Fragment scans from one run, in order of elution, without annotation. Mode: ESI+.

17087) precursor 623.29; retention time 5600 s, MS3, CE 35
{"msms": {"226.950": 4, "260.205": 4, "303.354": 7, "312.236": 22, "362.437": 4, "364.277": 14, "390.492": 5, "416.160": 8, "425.142": 5, "453.160": 10, "475.298": 10, "510.273": 31, "520.327": 6, "538.310": 100}}

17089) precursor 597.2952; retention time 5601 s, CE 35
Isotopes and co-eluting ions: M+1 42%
{"msms": {"484.398": 1, "512.250": 100}}

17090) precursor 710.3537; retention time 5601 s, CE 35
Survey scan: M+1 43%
{"msms": {"512.302": 78, "596.645": 8, "597.273": 100}}

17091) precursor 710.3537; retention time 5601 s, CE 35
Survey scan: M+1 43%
{"msms": {"512.257": 53, "513.355": 55, "597.176": 82, "598.168": 100}}

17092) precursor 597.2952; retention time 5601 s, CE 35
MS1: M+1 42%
{"msms": {"427.177": 1, "428.285": 2, "429.318": 1, "485.376": 3, "512.487": 33, "513.275": 100, "514.323": 51}}

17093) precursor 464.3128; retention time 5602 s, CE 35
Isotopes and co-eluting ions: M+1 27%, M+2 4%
{"msms": {"292.363": 3, "294.278": 1, "312.377": 21, "392.415": 1, "446.366": 4, "447.486": 16, "448.343": 100, "448.952": 1}}

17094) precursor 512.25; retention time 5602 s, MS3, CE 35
{"msms": {"166.064": 11, "192.124": 11, "227.062": 5, "305.011": 4, "336.212": 6, "345.219": 4, "359.121": 16, "364.237": 9, "371.224": 10, "373.354": 4, "390.317": 18, "399.236": 32, "427.154": 100, "484.345": 38}}

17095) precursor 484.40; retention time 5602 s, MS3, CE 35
{"msms": {"235.283": 73, "336.169": 100, "362.417": 48}}

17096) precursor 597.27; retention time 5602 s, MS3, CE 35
{"msms": {"427.152": 1, "512.206": 100}}

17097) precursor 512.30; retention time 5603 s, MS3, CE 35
{"msms": {"192.021": 9, "209.152": 3, "298.305": 4, "346.137": 3, "359.080": 25, "362.292": 7, "364.299": 13, "371.182": 13, "373.215": 6, "390.316": 12, "399.292": 27, "427.171": 100, "444.335": 3, "484.378": 42}}

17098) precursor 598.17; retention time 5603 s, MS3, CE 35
{"msms": {"427.147": 2, "485.396": 2, "512.265": 100, "513.304": 41}}

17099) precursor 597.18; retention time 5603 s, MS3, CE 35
{"msms": {"484.446": 1, "512.339": 100}}

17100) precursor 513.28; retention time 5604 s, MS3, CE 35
{"msms": {"166.155": 15, "167.140": 11, "192.160": 10, "192.898": 5, "360.361": 8, "363.349": 8, "382.321": 7, "391.235": 16, "399.761": 8, "427.156": 19, "428.202": 100, "429.124": 6, "485.074": 44, "495.317": 15}}

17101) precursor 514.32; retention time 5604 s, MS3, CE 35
{"msms": {"166.036": 25, "193.302": 17, "226.216": 16, "259.998": 16, "290.204": 13, "371.206": 10, "373.079": 22, "382.413": 12, "390.312": 12, "402.190": 11, "428.375": 58, "429.286": 37, "486.308": 100, "494.308": 18}}

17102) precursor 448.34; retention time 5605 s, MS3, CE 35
{"msms": {"183.227": 1, "197.455": 1, "292.311": 40, "293.350": 49, "294.403": 100}}

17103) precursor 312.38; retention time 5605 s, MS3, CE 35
{"msms": {"96.108": 100, "127.992": 29, "146.925": 36, "177.269": 25, "201.134": 32}}

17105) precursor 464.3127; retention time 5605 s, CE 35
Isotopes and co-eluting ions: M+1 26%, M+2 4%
{"msms": {"390.397": 2, "446.331": 100}}

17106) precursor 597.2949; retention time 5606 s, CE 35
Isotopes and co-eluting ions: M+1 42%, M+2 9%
{"msms": {"427.138": 1, "484.185": 1, "512.222": 100, "513.193": 30}}

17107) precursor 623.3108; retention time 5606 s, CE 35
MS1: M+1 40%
{"msms": {"227.128": 15, "260.125": 3, "286.241": 5, "303.104": 5, "312.185": 29, "364.274": 10, "390.241": 3, "416.371": 6, "425.261": 4, "453.207": 10, "475.244": 5, "510.431": 10, "520.239": 4, "538.232": 100}}

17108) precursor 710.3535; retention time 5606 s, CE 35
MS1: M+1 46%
{"msms": {"512.238": 54, "513.283": 33, "597.176": 100, "598.202": 63}}

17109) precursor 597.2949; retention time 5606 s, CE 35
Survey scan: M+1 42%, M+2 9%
{"msms": {"429.397": 1, "485.346": 2, "512.300": 28, "513.243": 100, "514.242": 54, "581.436": 2}}

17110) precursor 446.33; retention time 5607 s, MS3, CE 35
{"msms": {"182.257": 1, "292.332": 100}}

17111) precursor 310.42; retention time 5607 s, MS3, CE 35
{"msms": {"95.032": 27, "109.068": 13, "110.928": 14, "114.139": 9, "123.280": 12, "125.250": 9, "128.134": 4, "200.349": 15, "228.281": 36, "242.293": 16, "264.312": 21, "266.355": 34, "290.385": 10, "292.332": 100}}

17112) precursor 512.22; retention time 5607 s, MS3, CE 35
{"msms": {"165.978": 14, "192.144": 8, "279.006": 7, "305.245": 11, "359.183": 8, "364.264": 11, "381.491": 8, "390.169": 27, "399.210": 39, "427.184": 100, "482.204": 7, "484.238": 32, "485.589": 8, "494.520": 17}}

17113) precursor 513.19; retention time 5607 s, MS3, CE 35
{"msms": {"166.045": 36, "191.972": 16, "359.120": 15, "360.164": 18, "363.905": 13, "369.216": 10, "390.282": 17, "391.286": 14, "399.278": 26, "400.272": 37, "427.085": 87, "428.184": 100, "484.128": 36, "485.307": 41}}

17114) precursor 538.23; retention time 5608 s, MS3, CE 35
{"msms": {"269.956": 19, "279.027": 11, "331.159": 43, "333.009": 14, "364.111": 55, "390.227": 35, "407.192": 15, "416.370": 42, "425.305": 99, "435.400": 12, "444.421": 13, "453.108": 100, "510.225": 32, "520.453": 32}}

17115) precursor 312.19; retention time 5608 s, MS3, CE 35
{"msms": {"112.013": 2, "130.946": 7, "164.201": 5, "197.253": 5, "227.105": 100, "268.866": 2}}

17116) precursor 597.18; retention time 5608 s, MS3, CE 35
{"msms": {"210.019": 1, "427.267": 3, "512.241": 100}}

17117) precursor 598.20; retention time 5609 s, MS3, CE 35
{"msms": {"200.931": 2, "336.147": 2, "364.344": 2, "428.151": 3, "484.248": 3, "494.362": 1, "512.263": 91, "513.321": 100}}

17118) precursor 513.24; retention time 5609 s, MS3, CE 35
{"msms": {"166.089": 17, "360.008": 12, "364.427": 10, "372.384": 16, "382.184": 10, "391.379": 57, "399.952": 71, "400.736": 11, "410.366": 9, "427.208": 32, "428.226": 100, "485.136": 95, "486.124": 15, "495.125": 9}}

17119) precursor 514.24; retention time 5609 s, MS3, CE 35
{"msms": {"166.032": 32, "166.899": 10, "192.231": 22, "193.245": 9, "274.821": 11, "287.695": 18, "333.263": 9, "360.191": 27, "392.339": 26, "401.155": 13, "428.053": 54, "429.063": 100, "486.334": 61, "496.619": 17}}

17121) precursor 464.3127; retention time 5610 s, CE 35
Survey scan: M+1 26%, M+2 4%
{"msms": {"292.334": 4, "310.361": 30, "390.430": 2, "446.315": 100}}

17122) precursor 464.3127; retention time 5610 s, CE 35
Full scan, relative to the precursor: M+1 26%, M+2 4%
{"msms": {"292.319": 4, "293.363": 3, "310.362": 30, "390.373": 2, "391.381": 1, "446.367": 97, "447.314": 100}}

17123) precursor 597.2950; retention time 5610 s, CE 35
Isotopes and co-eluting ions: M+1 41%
{"msms": {"312.335": 1, "484.314": 1, "512.220": 100, "513.271": 27}}

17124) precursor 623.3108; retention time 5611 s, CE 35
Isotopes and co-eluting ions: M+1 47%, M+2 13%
{"msms": {"226.996": 12, "270.281": 10, "312.247": 51, "350.364": 9, "364.317": 21, "416.191": 14, "425.424": 9, "449.475": 6, "453.028": 9, "475.342": 9, "510.453": 54, "538.330": 100, "552.527": 6, "564.566": 4}}

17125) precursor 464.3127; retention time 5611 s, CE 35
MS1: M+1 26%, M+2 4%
{"msms": {"310.345": 9, "392.319": 1, "423.171": 1, "446.340": 7, "447.324": 33, "448.336": 100}}

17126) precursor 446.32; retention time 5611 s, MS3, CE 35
{"msms": {"292.303": 100}}

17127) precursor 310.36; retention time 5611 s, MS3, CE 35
{"msms": {"94.999": 24, "97.968": 8, "99.953": 39, "110.883": 8, "112.173": 19, "114.163": 11, "123.040": 4, "128.135": 5, "222.327": 15, "242.175": 11, "250.350": 9, "266.267": 19, "291.752": 8, "292.396": 100}}

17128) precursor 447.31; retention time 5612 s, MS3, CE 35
{"msms": {"292.329": 17, "293.330": 100}}

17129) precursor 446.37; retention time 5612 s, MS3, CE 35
{"msms": {"292.395": 100, "293.343": 62, "348.486": 1}}

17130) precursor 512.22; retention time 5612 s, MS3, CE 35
{"msms": {"166.136": 19, "192.044": 7, "277.158": 6, "331.284": 5, "345.266": 10, "359.226": 13, "362.164": 8, "371.228": 5, "381.241": 8, "390.146": 23, "399.077": 33, "427.157": 100, "484.241": 56, "494.246": 10}}

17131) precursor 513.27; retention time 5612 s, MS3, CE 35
{"msms": {"166.213": 15, "167.003": 7, "334.962": 8, "359.153": 15, "360.339": 8, "372.347": 7, "391.267": 10, "400.110": 30, "427.583": 34, "428.286": 100, "467.566": 7, "483.321": 7, "485.346": 70, "495.257": 15}}

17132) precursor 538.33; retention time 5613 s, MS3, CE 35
{"msms": {"201.953": 10, "317.126": 15, "331.000": 11, "348.471": 28, "381.180": 19, "390.227": 75, "397.218": 11, "407.358": 21, "416.305": 46, "425.191": 53, "427.265": 18, "453.274": 100, "510.479": 33, "520.426": 24}}

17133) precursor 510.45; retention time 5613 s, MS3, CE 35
{"msms": {"230.040": 14, "249.080": 21, "261.198": 14, "264.949": 17, "277.174": 18, "285.559": 10, "329.491": 12, "379.351": 23, "381.199": 21, "388.241": 100, "396.693": 44, "397.311": 33, "425.308": 100, "427.158": 52}}

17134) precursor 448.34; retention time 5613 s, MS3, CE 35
{"msms": {"180.139": 2, "292.318": 50, "293.370": 45, "294.422": 100}}

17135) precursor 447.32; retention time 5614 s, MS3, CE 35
{"msms": {"161.132": 1, "164.162": 4, "191.996": 3, "197.010": 1, "197.967": 1, "290.454": 3, "292.195": 48, "293.312": 100, "294.388": 52}}

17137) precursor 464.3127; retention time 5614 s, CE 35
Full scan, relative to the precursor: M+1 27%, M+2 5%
{"msms": {"310.377": 30, "390.393": 2, "446.345": 100}}

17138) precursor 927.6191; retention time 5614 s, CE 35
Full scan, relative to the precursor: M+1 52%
{"msms": {"310.283": 2, "446.278": 16, "464.405": 100, "910.264": 2}}

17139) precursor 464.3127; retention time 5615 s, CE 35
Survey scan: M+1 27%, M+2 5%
{"msms": {"310.349": 14, "391.328": 2, "446.400": 31, "447.455": 100}}

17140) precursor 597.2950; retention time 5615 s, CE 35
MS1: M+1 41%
{"msms": {"427.286": 1, "449.384": 1, "484.258": 1, "512.190": 100, "513.291": 24}}

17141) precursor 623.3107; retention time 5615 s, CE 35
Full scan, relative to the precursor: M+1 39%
{"msms": {"227.129": 11, "260.199": 4, "279.060": 3, "286.236": 8, "312.280": 26, "364.299": 15, "390.253": 5, "425.316": 4, "453.212": 14, "475.358": 8, "494.319": 4, "510.290": 17, "520.299": 3, "538.336": 100}}

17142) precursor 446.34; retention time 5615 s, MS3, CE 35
{"msms": {"292.336": 100}}

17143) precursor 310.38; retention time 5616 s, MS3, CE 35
{"msms": {"94.844": 31, "97.066": 16, "100.072": 13, "112.117": 18, "113.877": 25, "128.135": 18, "151.152": 28, "185.904": 39, "214.246": 25, "236.459": 21, "242.120": 11, "266.041": 35, "267.274": 25, "292.414": 100}}

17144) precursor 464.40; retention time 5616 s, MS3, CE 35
{"msms": {"197.765": 2, "292.495": 3, "310.424": 20, "390.536": 6, "446.380": 100}}

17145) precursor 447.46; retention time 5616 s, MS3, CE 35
{"msms": {"292.327": 17, "293.397": 100}}

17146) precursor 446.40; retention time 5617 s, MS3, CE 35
{"msms": {"196.279": 1, "292.370": 100, "293.432": 63}}

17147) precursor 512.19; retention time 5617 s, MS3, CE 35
{"msms": {"166.097": 15, "192.150": 11, "226.995": 6, "305.151": 4, "345.178": 9, "359.237": 12, "362.275": 5, "371.252": 8, "381.254": 5, "390.226": 21, "399.271": 29, "427.170": 100, "484.265": 36, "494.286": 9}}

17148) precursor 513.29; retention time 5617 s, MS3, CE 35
{"msms": {"166.105": 23, "167.205": 7, "193.033": 9, "305.311": 6, "360.170": 6, "363.167": 6, "371.626": 7, "391.334": 6, "399.173": 9, "400.260": 28, "427.092": 11, "428.307": 100, "485.311": 55, "495.327": 6}}

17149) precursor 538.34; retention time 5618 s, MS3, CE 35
{"msms": {"260.135": 9, "303.258": 8, "331.215": 12, "364.244": 13, "390.367": 19, "409.313": 9, "416.279": 29, "425.281": 58, "435.310": 12, "444.306": 8, "453.228": 100, "455.368": 7, "510.396": 60, "520.370": 10}}

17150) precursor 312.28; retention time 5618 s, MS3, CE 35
{"msms": {"111.910": 20, "130.988": 2, "160.760": 2, "164.005": 4, "196.425": 2, "198.826": 4, "227.106": 100, "304.387": 4}}

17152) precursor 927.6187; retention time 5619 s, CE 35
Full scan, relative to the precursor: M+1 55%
{"msms": {"310.334": 11, "349.324": 1, "446.425": 14, "464.331": 100, "644.452": 1, "712.556": 2, "718.474": 1, "819.524": 1, "908.444": 1, "909.461": 2}}

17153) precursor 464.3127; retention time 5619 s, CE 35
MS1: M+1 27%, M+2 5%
{"msms": {"292.269": 1, "391.460": 1, "446.516": 32, "447.363": 100}}

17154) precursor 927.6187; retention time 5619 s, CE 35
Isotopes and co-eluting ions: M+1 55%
{"msms": {"310.320": 5, "445.998": 9, "464.324": 100, "465.348": 65, "491.368": 3, "526.228": 10, "568.092": 5, "582.880": 9, "843.433": 2, "857.215": 3, "867.237": 5, "910.839": 12}}

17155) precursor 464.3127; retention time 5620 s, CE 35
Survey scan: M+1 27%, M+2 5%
{"msms": {"311.338": 21, "312.390": 21, "392.346": 1, "446.347": 6, "447.344": 60, "448.347": 100}}

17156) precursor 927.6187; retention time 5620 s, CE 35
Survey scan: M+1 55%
{"msms": {"448.134": 6, "465.184": 100, "466.558": 29, "502.733": 6, "748.584": 7, "826.297": 26, "854.372": 13}}

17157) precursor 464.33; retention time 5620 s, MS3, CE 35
{"msms": {"249.109": 2, "292.458": 5, "310.480": 41, "390.275": 2, "446.432": 100}}

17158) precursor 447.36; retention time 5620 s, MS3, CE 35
{"msms": {"292.359": 34, "293.325": 100}}

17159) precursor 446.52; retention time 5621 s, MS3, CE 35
{"msms": {"292.332": 100, "293.394": 57}}

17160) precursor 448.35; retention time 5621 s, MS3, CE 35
{"msms": {"135.070": 2, "177.186": 1, "237.298": 1, "292.345": 54, "293.309": 52, "294.408": 100, "392.404": 2}}

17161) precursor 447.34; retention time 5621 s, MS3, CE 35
{"msms": {"292.335": 19, "293.419": 100, "294.442": 3}}

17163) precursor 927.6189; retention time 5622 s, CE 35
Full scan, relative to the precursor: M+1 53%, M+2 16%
{"msms": {"292.266": 3, "310.383": 14, "312.031": 1, "446.478": 21, "464.324": 100, "597.132": 2, "712.602": 5, "866.329": 1, "908.946": 1}}

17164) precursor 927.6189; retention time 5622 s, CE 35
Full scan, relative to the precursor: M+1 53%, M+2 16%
{"msms": {"365.389": 4, "446.108": 29, "447.418": 19, "464.435": 99, "465.465": 100, "542.707": 3, "546.542": 12, "713.878": 11, "724.554": 4, "774.759": 13, "794.529": 12, "843.429": 18, "869.597": 2, "910.358": 30}}

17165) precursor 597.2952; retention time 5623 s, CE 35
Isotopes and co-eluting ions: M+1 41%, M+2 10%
{"msms": {"251.280": 2, "312.229": 1, "364.301": 2, "427.193": 2, "449.327": 15, "484.312": 4, "512.225": 100}}

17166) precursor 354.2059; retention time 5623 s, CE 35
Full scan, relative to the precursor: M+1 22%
{"msms": {"135.025": 11, "148.980": 4, "173.051": 4, "185.067": 4, "215.111": 42, "218.128": 4, "227.088": 5, "232.229": 100, "255.097": 45, "265.203": 14, "283.147": 30, "313.145": 11, "336.408": 3, "337.406": 3}}

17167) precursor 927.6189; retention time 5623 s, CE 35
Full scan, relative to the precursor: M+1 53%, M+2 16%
{"msms": {"448.539": 3, "464.291": 43, "465.375": 100, "466.275": 21, "511.231": 9, "526.086": 20, "556.201": 11, "634.539": 10, "665.374": 11, "673.625": 12, "816.403": 6, "826.074": 8, "869.660": 12, "911.685": 5}}

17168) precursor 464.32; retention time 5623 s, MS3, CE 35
{"msms": {"310.271": 13, "378.592": 1, "390.622": 4, "398.107": 1, "446.430": 100}}

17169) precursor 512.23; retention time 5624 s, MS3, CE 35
{"msms": {"166.068": 12, "192.132": 5, "331.208": 4, "336.369": 5, "345.199": 12, "359.326": 16, "364.135": 8, "369.392": 4, "381.202": 4, "390.326": 13, "399.258": 41, "427.237": 100, "484.367": 57, "494.437": 16}}

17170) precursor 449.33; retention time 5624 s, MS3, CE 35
{"msms": {"166.083": 26, "199.114": 13, "251.232": 100, "278.825": 2, "336.419": 12, "364.126": 58}}

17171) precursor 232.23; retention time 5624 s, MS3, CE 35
{"msms": {"69.878": 3, "71.989": 14, "97.941": 100, "133.033": 7, "135.022": 2, "140.125": 4, "149.072": 4, "161.121": 30, "204.282": 6, "212.426": 2}}

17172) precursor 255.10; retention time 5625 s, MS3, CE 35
{"msms": {"133.058": 73, "134.983": 52, "156.550": 9, "173.034": 100, "185.190": 38, "189.170": 6, "198.815": 5, "213.145": 54, "225.318": 70, "227.097": 65, "248.663": 8}}

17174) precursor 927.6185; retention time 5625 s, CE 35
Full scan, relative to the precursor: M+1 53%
{"msms": {"292.355": 33, "296.247": 16, "446.427": 36, "447.255": 14, "464.257": 100, "465.558": 41, "471.698": 26, "556.457": 15, "713.462": 30, "714.083": 14, "825.580": 14, "843.066": 13, "866.766": 27, "910.330": 17}}

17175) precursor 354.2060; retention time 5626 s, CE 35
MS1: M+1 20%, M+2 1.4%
{"msms": {"135.072": 21, "148.846": 3, "172.992": 2, "213.245": 2, "215.044": 54, "218.174": 4, "232.211": 100, "235.043": 3, "239.036": 2, "255.159": 43, "265.185": 17, "283.206": 27, "313.323": 6, "339.249": 3}}

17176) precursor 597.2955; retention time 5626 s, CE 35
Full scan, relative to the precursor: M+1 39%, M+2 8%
{"msms": {"251.247": 8, "286.261": 1, "312.268": 1, "347.007": 1, "427.138": 3, "449.255": 38, "484.344": 4, "511.683": 9, "512.318": 100}}

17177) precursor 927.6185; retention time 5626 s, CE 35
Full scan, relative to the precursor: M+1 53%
{"msms": {"430.759": 45, "438.390": 15, "445.661": 12, "464.723": 54, "465.690": 100, "557.603": 11, "617.310": 12, "623.420": 14, "759.527": 50, "779.168": 15, "782.462": 16, "844.600": 36, "858.054": 38, "885.684": 23}}

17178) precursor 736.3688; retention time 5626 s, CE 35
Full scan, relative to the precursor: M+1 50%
{"msms": {"475.390": 1, "542.310": 1, "623.267": 100}}

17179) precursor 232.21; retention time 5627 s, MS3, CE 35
{"msms": {"59.241": 6, "70.050": 19, "71.931": 6, "98.030": 100, "134.964": 26, "152.023": 13, "161.184": 64, "204.074": 8}}

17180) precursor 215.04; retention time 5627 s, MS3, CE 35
{"msms": {"128.783": 3, "173.106": 7, "173.837": 3, "185.026": 100, "187.176": 2}}

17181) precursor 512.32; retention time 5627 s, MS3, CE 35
{"msms": {"161.148": 9, "166.155": 30, "209.121": 8, "211.221": 4, "260.050": 7, "304.794": 5, "337.992": 8, "362.481": 5, "390.248": 19, "399.369": 46, "401.310": 7, "427.251": 100, "484.326": 81, "494.701": 6}}

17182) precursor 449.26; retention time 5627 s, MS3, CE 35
{"msms": {"166.015": 12, "251.237": 100, "277.209": 1, "336.222": 14, "364.251": 40}}

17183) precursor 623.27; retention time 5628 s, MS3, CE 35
{"msms": {"226.941": 12, "260.319": 5, "303.164": 8, "312.247": 16, "364.234": 23, "390.312": 6, "416.288": 6, "425.279": 15, "435.357": 4, "453.265": 14, "475.378": 5, "494.319": 5, "510.416": 35, "538.268": 100}}

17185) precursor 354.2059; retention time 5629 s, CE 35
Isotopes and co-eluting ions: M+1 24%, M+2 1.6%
{"msms": {"135.043": 14, "148.869": 5, "161.030": 5, "189.079": 2, "215.104": 59, "218.099": 4, "227.189": 3, "232.140": 100, "255.121": 45, "265.254": 8, "283.115": 40, "313.227": 10, "331.282": 2, "339.156": 6}}

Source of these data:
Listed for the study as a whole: food metagenome, blank sample
Mass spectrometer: LTQ-FT (Thermo Fisher Scientific)
Run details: food: Pork sausage Vienna; organism: food metagenome
Project: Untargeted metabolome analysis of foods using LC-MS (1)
